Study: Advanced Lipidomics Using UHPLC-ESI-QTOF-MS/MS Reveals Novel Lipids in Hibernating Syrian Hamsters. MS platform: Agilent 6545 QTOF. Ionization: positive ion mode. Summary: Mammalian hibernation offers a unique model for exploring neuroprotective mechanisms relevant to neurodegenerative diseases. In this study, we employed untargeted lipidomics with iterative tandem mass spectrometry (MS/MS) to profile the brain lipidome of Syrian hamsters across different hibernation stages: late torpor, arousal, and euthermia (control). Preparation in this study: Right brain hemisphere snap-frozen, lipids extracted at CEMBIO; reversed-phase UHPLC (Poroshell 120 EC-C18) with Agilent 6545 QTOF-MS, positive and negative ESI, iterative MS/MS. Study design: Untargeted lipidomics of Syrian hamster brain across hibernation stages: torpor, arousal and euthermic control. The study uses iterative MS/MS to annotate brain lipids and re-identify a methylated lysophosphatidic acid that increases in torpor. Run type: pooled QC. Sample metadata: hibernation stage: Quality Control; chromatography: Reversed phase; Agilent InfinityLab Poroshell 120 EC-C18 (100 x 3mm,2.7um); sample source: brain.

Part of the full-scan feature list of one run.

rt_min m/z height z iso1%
10.96 236.128 1.1e3 - -
10.96 1596.071 1.0e3 1 132
10.96 100.076 8.9e2 - -
10.96 836.499 8.4e2 1 61
10.98 795.538 3.1e3 - -
10.98 862.512 2.0e3 1 55
10.98 814.516 2.0e3 1 58
10.98 1574.088 1.2e3 1 89
10.98 878.481 9.6e2 1 52
10.98 1618.054 9.2e2 1 118
10.98 383.269 8.4e2 - -
10.99 396.308 2.0e3 - -
10.99 928.519 1.4e3 1 57
10.99 905.502 1.2e3 - -
11.01 1554.119 1.7e3 - -
11.03 858.669 4.7e3 1 53
11.03 858.598 3.6e3 1 49
11.04 444.308 2.2e3 - -
11.04 563.465 1.2e3 - -
11.04 411.318 1.1e3 - -
11.04 864.631 8.9e2 - -
11.06 395.305 8.6e3 - -
11.06 1555.124 1.1e3 1 99
11.06 608.608 1.1e3 - -
11.08 679.469 3.6e3 1 56
11.08 808.581 1.2e3 - -
11.08 641.514 1.2e3 1 56
11.08 384.295 1.0e3 - -
11.09 792.589 4.3e3 1 46
11.09 732.553 4.0e3 1 54
11.09 816.530 1.4e3 1 50
11.09 1010.483 1.1e3 - -
11.09 851.593 9.2e2 - -
11.09 846.644 8.8e2 - -
11.09 907.515 8.7e2 - -
11.09 623.503 7.5e2 - -
11.11 862.631 2.9e3 1 54
11.11 852.658 2.8e3 1 54
11.11 920.685 1.8e3 1 49
11.11 461.286 1.7e3 - -
11.11 786.680 1.6e3 1 55
11.11 456.285 1.1e3 - -
11.11 840.700 1.0e3 - -
11.11 809.613 9.4e2 - -
11.11 1524.169 9.2e2 1 82
11.11 1524.071 7.9e2 1 103
11.13 834.678 5.7e3 1 57
11.13 904.539 2.6e3 1 60
11.13 784.563 2.4e3 1 56
11.13 1481.110 1.9e3 1 45
11.13 864.527 1.3e3 - -
11.13 1502.089 9.6e2 1 77
11.13 1546.053 8.4e2 1 86
11.13 230.248 8.0e2 - -
11.13 559.432 7.9e2 - -
11.13 831.485 7.9e2 - -
11.13 419.275 7.6e2 - -
11.14 892.653 3.1e3 1 64
11.14 936.617 2.9e3 1 55
11.14 850.590 1.7e3 - -
11.14 788.497 1.2e3 - -
11.14 934.453 1.0e3 - -
11.14 740.498 9.9e2 - -
11.14 885.672 9.8e2 1 73
11.14 397.304 8.5e2 - -
11.14 1404.077 8.5e2 1 116
11.14 309.227 7.9e2 - -
11.14 459.324 7.7e2 - -
11.14 1011.487 7.5e2 - -
11.14 1448.138 7.4e2 1 78
11.16 882.669 3.2e3 1 55
11.16 828.510 2.6e3 1 57
11.16 826.684 9.2e2 - -
11.16 521.454 9.2e2 - -
11.16 515.348 8.3e2 - -
11.16 853.568 8.0e2 - -
11.18 824.617 5.4e3 1 45
11.18 445.381 1.2e3 - -
11.18 152.144 7.5e2 - -
11.19 756.579 2.1e3 - -
11.19 764.571 1.3e3 1 59
11.19 405.368 9.6e2 - -
11.19 450.341 9.1e2 - -
11.19 558.428 8.8e2 - -
11.21 343.296 2.2e3 - -
11.21 912.682 1.4e3 1 49
11.21 388.318 1.2e3 - -
11.21 843.596 1.0e3 - -
11.21 892.606 9.8e2 - -
11.21 325.227 9.0e2 - -
11.21 477.368 8.4e2 - -
11.21 830.590 8.3e2 - -
11.21 285.335 8.2e2 - -
11.23 423.337 7.0e3 1 29
11.23 838.534 5.7e3 1 50
11.23 771.574 5.5e3 - -
11.23 876.614 3.2e3 1 56
11.23 792.554 2.9e3 1 58
11.23 592.566 2.3e3 1 40
11.23 610.578 2.3e3 1 50
11.23 700.634 1.6e3 1 64
11.23 920.535 1.3e3 - -
11.23 401.348 1.3e3 - -
11.23 879.588 9.9e2 - -
11.23 621.521 8.8e2 - -
11.23 1541.208 7.5e2 - -
11.24 443.305 7.3e3 - -
11.24 457.321 5.2e3 1 31
11.24 852.702 3.8e3 1 47
11.24 437.352 3.2e3 - -
11.24 758.569 2.7e3 1 43
11.24 860.615 2.6e3 1 50
11.24 1566.228 2.4e3 1 106
11.24 741.598 1.4e3 - -
11.24 880.522 1.2e3 - -
11.24 740.558 1.2e3 1 71
11.24 705.486 1.1e3 - -
11.24 960.470 1.1e3 - -
11.24 327.201 1.0e3 - -
11.24 443.345 1.0e3 - -
11.24 172.115 9.4e2 - -
11.24 327.381 8.7e2 - -
11.24 1430.093 8.5e2 1 95
11.24 836.544 7.9e2 - -
11.26 818.639 6.0e3 1 44
11.26 689.512 3.7e3 1 47
11.26 842.593 1.9e3 - -
11.26 666.637 1.3e3 - -
11.26 182.165 1.2e3 - -
11.26 812.519 1.1e3 - -
11.26 363.310 1.0e3 - -
11.26 936.528 9.1e2 - -
11.26 952.524 8.6e2 - -
11.26 1474.156 8.2e2 - -
11.26 234.185 7.9e2 - -
11.26 400.345 7.8e2 - -
11.26 398.232 7.6e2 - -
11.28 1592.247 5.2e3 1 105
11.28 854.525 3.7e3 1 52
11.28 902.629 2.6e3 1 52
11.28 1522.126 2.2e3 1 83
11.28 850.632 1.5e3 1 52
11.28 1522.056 1.5e3 1 130
11.28 870.518 1.2e3 - -
11.28 465.387 9.0e2 - -
11.28 1545.106 8.6e2 - -
11.28 918.624 8.0e2 - -
11.28 196.181 8.0e2 - -
11.28 713.567 7.8e2 - -
11.29 1618.263 7.6e3 1 94
11.29 636.592 5.3e3 1 42
11.29 618.581 4.8e3 1 45
11.29 1526.192 3.2e3 1 87
11.29 1548.174 2.2e3 1 94
11.29 605.455 1.6e3 1 47
11.29 1500.174 1.6e3 1 81
11.29 1524.166 1.2e3 - -
11.29 1512.575 9.8e2 2 124
11.29 463.316 9.4e2 - -
11.29 427.388 8.4e2 - -
11.31 705.562 4.6e3 1 30
11.31 1478.090 4.1e3 1 92
11.31 766.515 4.1e3 1 39
11.31 1500.072 2.6e3 1 113
11.31 584.525 2.4e3 1 41
11.31 587.539 1.6e3 - -
11.31 1572.172 1.6e3 1 99
11.31 824.696 1.5e3 - -
11.31 1501.583 1.1e3 1 124
11.31 462.295 1.1e3 - -
11.31 1535.066 1.0e3 2 100
11.31 1490.591 9.1e2 - -
11.31 550.490 9.0e2 - -
11.33 1504.105 8.8e3 1 75
11.33 1502.088 7.2e3 1 80
11.33 1524.072 4.6e3 1 98
11.33 790.514 3.2e3 1 48
11.33 1524.574 1.1e3 - -
11.33 1536.574 8.8e2 - -
11.34 782.572 4.3e3 1 51
11.34 530.530 2.3e3 - -
11.34 1546.057 1.8e3 1 123
11.34 739.691 1.3e3 - -
11.34 727.541 1.3e3 - -
11.34 480.308 1.0e3 - -
11.34 699.659 9.4e2 - -
11.34 1570.060 9.3e2 - -
11.36 725.676 3.5e3 1 47
11.36 878.526 2.7e3 1 52
11.36 711.661 2.5e3 1 50
11.36 613.476 2.4e3 - -
11.36 668.672 1.5e3 - -
11.36 611.607 1.4e3 - -
11.36 692.666 1.3e3 - -
11.36 639.633 1.1e3 - -
11.36 428.378 1.1e3 - -
11.36 395.356 1.0e3 - -
11.36 695.701 1.0e3 - -
11.36 713.673 1.0e3 - -
11.36 855.670 8.7e2 - -
11.38 670.536 2.4e3 1 44
11.38 802.686 1.6e3 - -
11.38 894.519 1.1e3 - -
11.38 744.631 1.1e3 - -
11.39 1205.038 6.3e3 1 86
11.39 617.513 6.0e3 1 49
11.39 599.503 4.7e3 1 42
11.39 313.274 3.3e3 - -
11.39 832.669 1.3e3 - -
11.39 714.582 9.2e2 - -
11.39 554.532 8.5e2 - -
11.41 655.470 7.4e3 1 40
11.41 870.669 7.2e3 1 48
11.41 817.690 3.7e3 1 48
11.41 834.601 2.7e3 - -
11.41 758.606 1.3e3 - -
11.41 596.575 1.2e3 - -
11.41 104.992 9.7e2 - -
11.41 241.003 9.5e2 - -
11.43 104.107 2.7e3 - -
11.43 1350.124 2.7e3 1 100
11.43 822.540 2.6e3 1 43
11.43 783.101 2.5e3 - -
11.43 1490.150 2.5e3 1 88
11.43 1514.148 2.2e3 1 99
11.43 497.425 1.5e3 - -
11.43 854.673 1.3e3 - -
11.43 930.543 1.2e3 - -
11.43 972.530 1.1e3 - -
11.43 812.542 9.0e2 - -
11.43 465.388 7.6e2 - -
11.43 659.513 7.5e2 - -
11.44 869.560 6.7e3 1 43
11.44 667.646 5.6e3 - -
11.44 1582.217 5.4e3 1 82
11.44 842.542 2.8e3 1 51
11.44 1546.174 2.5e3 1 89
11.44 732.587 2.1e3 1 41
11.44 876.588 1.8e3 - -
11.44 809.636 1.7e3 - -
11.44 948.588 1.6e3 - -
11.44 628.356 1.5e3 - -
11.44 891.583 1.2e3 - -
11.44 890.585 1.1e3 - -
11.44 964.584 1.1e3 - -
11.44 836.683 1.1e3 - -
11.44 312.363 1.0e3 - -
11.46 609.593 1.8e3 1 45
11.46 801.650 1.2e3 - -
11.46 796.109 1.2e3 - -
11.46 742.612 1.1e3 - -
11.46 1560.129 8.1e2 - -
11.48 1608.232 7.1e3 1 96
11.48 798.092 6.9e3 1 22
11.48 662.607 2.0e3 - -
11.48 928.644 1.6e3 - -
11.48 644.597 1.3e3 - -
11.48 835.605 1.3e3 - -
11.48 831.595 1.2e3 - -
11.48 830.590 8.6e2 - -
11.48 389.397 8.5e2 - -
11.49 1634.248 6.2e3 1 105
11.49 701.582 5.7e3 1 48
11.49 625.519 3.1e3 1 51
11.49 804.588 3.0e3 - -
11.49 681.485 3.0e3 1 52
11.49 1572.188 2.9e3 1 93
11.49 920.686 2.5e3 - -
11.49 594.351 2.2e3 - -
11.49 1516.163 2.1e3 1 93
11.49 540.304 1.9e3 - -
11.49 1626.230 1.5e3 1 90
11.49 112.112 1.3e3 - -
11.51 1566.222 7.6e3 1 98
11.51 643.530 5.1e3 1 41
11.51 794.592 5.0e3 - -
11.51 792.554 3.6e3 1 47
11.51 339.289 2.2e3 - -
11.51 1191.395 1.4e3 2 156
11.51 956.557 1.4e3 1 50
11.51 975.606 9.8e2 - -
11.51 787.103 9.1e2 - -
11.51 909.591 8.2e2 - -
11.51 991.600 7.9e2 - -
11.53 1542.182 3.7e3 1 101
11.53 888.646 3.3e3 1 43
11.53 862.700 3.1e3 1 58
11.53 1558.172 1.6e3 1 76
11.54 766.575 8.8e3 1 42
11.54 854.638 8.5e3 1 49
11.54 840.568 7.3e3 1 54
11.54 1204.402 7.1e3 2 160
11.54 1606.175 6.3e3 1 101
11.54 1628.159 4.4e3 1 119
11.54 1592.238 4.4e3 1 120
11.54 720.554 4.3e3 - -
11.54 800.109 2.6e3 2 84
11.54 1598.707 2.5e3 1 57
11.54 828.690 2.5e3 1 59
11.54 1614.177 2.3e3 1 67
11.54 850.591 1.7e3 1 73
11.54 1219.378 1.7e3 2 177
11.54 1564.161 1.6e3 1 94
11.54 905.694 1.4e3 - -
11.54 575.502 1.3e3 - -
11.54 834.539 1.1e3 - -
11.54 1233.883 8.7e2 - -
11.56 568.335 7.9e3 1 33
11.56 610.541 5.1e3 1 32
11.56 614.548 5.0e3 1 44
11.56 974.603 1.7e3 - -
11.56 908.590 1.6e3 - -
11.56 825.576 1.5e3 - -
11.56 922.553 1.2e3 - -
11.56 904.575 1.0e3 - -
11.56 1632.194 9.8e2 - -
11.58 895.576 8.3e3 1 46
11.58 868.557 4.5e3 - -
11.58 1624.220 2.0e3 1 116
11.58 990.598 1.4e3 - -
11.58 946.574 8.8e2 - -
11.59 852.588 6.1e3 1 53
11.59 824.108 4.8e3 - -
11.59 918.605 3.5e3 1 55
11.59 758.611 3.5e3 - -
11.59 862.554 2.0e3 1 67
11.59 615.487 2.0e3 - -
11.59 1556.159 1.9e3 - -
11.59 921.592 1.7e3 1 63
11.59 1580.156 1.3e3 - -
11.61 758.221 7.7e3 1 72
11.61 799.248 7.5e3 1 72
11.61 833.652 7.5e3 - -
11.61 676.635 4.7e3 1 45
11.61 1534.176 4.0e3 1 99
11.61 618.581 1.5e3 - -
11.61 364.342 1.0e3 - -
11.63 832.696 6.9e3 1 53
11.63 555.534 5.0e3 - -
11.63 537.528 2.1e3 - -
11.63 605.549 1.8e3 - -
11.63 904.649 1.4e3 - -
11.63 600.520 9.8e2 - -
11.64 636.557 5.8e3 1 40
11.64 738.540 4.7e3 - -
11.64 590.548 2.6e3 - -
11.64 340.394 2.2e3 - -
11.64 598.576 1.6e3 - -
11.64 760.524 1.4e3 - -
11.64 601.519 1.3e3 - -
11.64 313.274 1.2e3 - -
11.66 922.700 7.8e3 1 57
11.66 798.538 4.7e3 1 42
11.66 798.660 4.6e3 - -
11.66 822.539 3.3e3 1 67
11.66 898.552 1.7e3 - -
11.66 729.597 1.4e3 - -
11.68 391.284 5.9e3 1 26
11.68 444.379 4.3e3 - -
11.68 916.645 3.4e3 1 61
11.68 149.023 3.2e3 - -
11.68 567.547 2.8e3 - -
11.68 885.675 2.7e3 1 67
11.68 632.592 2.7e3 1 46
11.68 572.452 1.8e3 - -
11.68 880.685 1.7e3 - -
11.68 429.376 1.5e3 - -
11.68 167.154 1.2e3 - -
11.68 681.614 1.1e3 - -
11.68 401.348 1.1e3 - -
11.68 659.514 8.9e2 - -
11.69 581.552 7.5e3 1 45
11.69 702.650 7.2e3 1 47
11.69 764.570 6.0e3 - -
11.69 526.431 5.3e3 - -
11.69 423.337 5.1e3 - -
11.69 369.429 4.9e3 - -
11.69 429.289 4.7e3 - -
11.69 449.337 3.7e3 1 35
11.69 437.352 2.8e3 - -
11.69 701.580 2.4e3 - -
11.69 786.539 2.1e3 - -
11.69 557.447 1.7e3 - -
11.69 112.095 1.5e3 - -
11.69 456.286 1.1e3 - -
11.69 465.388 9.5e2 - -
11.71 409.321 6.4e3 - -
11.71 430.389 5.0e3 1 31
11.71 457.321 4.0e3 - -
11.71 888.569 3.6e3 1 46
11.71 641.512 3.1e3 - -
11.71 408.368 2.6e3 - -
11.71 599.536 2.6e3 - -
11.71 380.337 2.0e3 - -
11.71 585.478 1.5e3 - -
11.71 594.586 1.5e3 - -
11.71 713.569 1.4e3 - -
11.71 477.369 1.4e3 - -
11.71 682.631 1.3e3 - -
11.71 725.604 1.3e3 - -
